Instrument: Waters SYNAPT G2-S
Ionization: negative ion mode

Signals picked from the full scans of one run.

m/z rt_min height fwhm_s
567.283 9.96 1.2e4 12
317.208 9.96 1.0e4 20
765.368 9.96 9.9e3 16
821.393 9.96 9.0e3 20
632.345 9.96 8.1e3 16
507.306 9.96 7.2e3 31
523.296 10.03 4.5e4 20
409.230 10.03 1.2e4 20
271.225 10.03 1.2e4 31
714.457 10.03 6.3e3 15
429.291 10.09 8.8e4 20
525.310 10.09 2.0e4 23
579.320 10.09 1.4e4 16
407.181 10.09 1.2e4 28
640.334 10.09 1.2e4 15
391.220 10.09 1.0e4 15
452.272 10.15 1.0e6 15
549.310 10.15 6.7e4 15
255.231 10.15 3.3e4 15
567.320 10.15 2.3e4 15
351.213 10.15 1.9e4 32
596.382 10.15 1.3e4 20
723.359 10.15 9.5e3 28
536.363 10.15 7.3e3 20
725.373 10.15 6.3e3 36
540.321 10.23 3.4e5 12
480.302 10.23 2.1e5 16
437.261 10.23 2.2e4 20
469.324 10.23 1.2e4 23
610.325 10.23 1.2e4 12
534.254 10.23 7.1e3 20
581.298 10.23 6.8e3 16
457.325 10.29 3.7e5 20
495.301 10.29 1.8e5 16
537.311 10.29 4.6e4 16
595.223 10.29 3.2e4 12
269.210 10.29 1.7e4 20
507.269 10.29 1.2e4 16
637.233 10.29 1.1e4 12
279.230 10.29 9.8e3 16
453.293 10.36 2.8e5 24
810.530 10.36 2.0e5 55
835.515 10.36 1.9e5 86
478.286 10.36 1.0e5 12
455.308 10.36 6.3e4 16
834.507 10.36 5.0e4 110
833.500 10.36 4.6e4 91
796.517 10.36 3.9e4 63
824.548 10.36 2.6e4 63
760.478 10.36 2.0e4 99
524.291 10.36 1.6e4 16
817.485 10.36 1.5e4 43
787.493 10.36 1.4e4 43
521.318 10.36 1.1e4 16
463.276 10.36 1.0e4 16
281.246 10.36 8.5e3 20
593.335 10.36 8.5e3 12
784.476 10.36 7.3e3 43
832.588 10.36 6.7e3 87
566.336 10.42 1.7e5 12
295.225 10.42 1.3e5 16
506.316 10.42 9.9e4 12
471.341 10.42 7.4e4 16
563.325 10.42 5.5e4 16
663.248 10.42 1.9e4 15
824.497 10.49 3.0e4 15
489.269 10.49 1.7e4 12
134.894 10.49 9.7e3 36
840.448 10.49 7.3e3 23
822.484 10.49 6.6e3 15
559.390 10.55 5.9e5 16
818.490 10.55 9.5e3 47
791.400 10.55 6.1e3 67
299.256 10.61 4.8e5 12
489.252 10.61 4.1e5 12
342.261 10.61 5.7e4 12
331.227 10.61 2.5e4 24
365.228 10.61 9.3e3 51
581.335 10.61 6.7e3 31
537.318 10.69 1.1e5 16
255.231 10.69 2.5e4 16
455.309 10.75 7.4e5 20
577.340 10.75 7.4e3 16
473.275 10.82 6.8e6 20
573.197 10.82 4.0e5 16
457.244 10.82 5.6e4 16
474.332 10.82 1.4e4 12
571.203 10.82 1.2e4 12
642.349 10.82 9.9e3 23
441.213 10.82 7.9e3 12
573.405 10.88 1.1e5 24
297.240 10.88 8.5e4 16
667.374 10.88 1.0e4 23
551.325 10.88 9.4e3 36
271.225 10.96 3.2e4 16
847.424 11.02 2.2e4 55
831.430 11.02 1.6e4 63
703.499 11.02 1.3e4 20
805.415 11.02 1.1e4 71
821.409 11.02 1.0e4 63
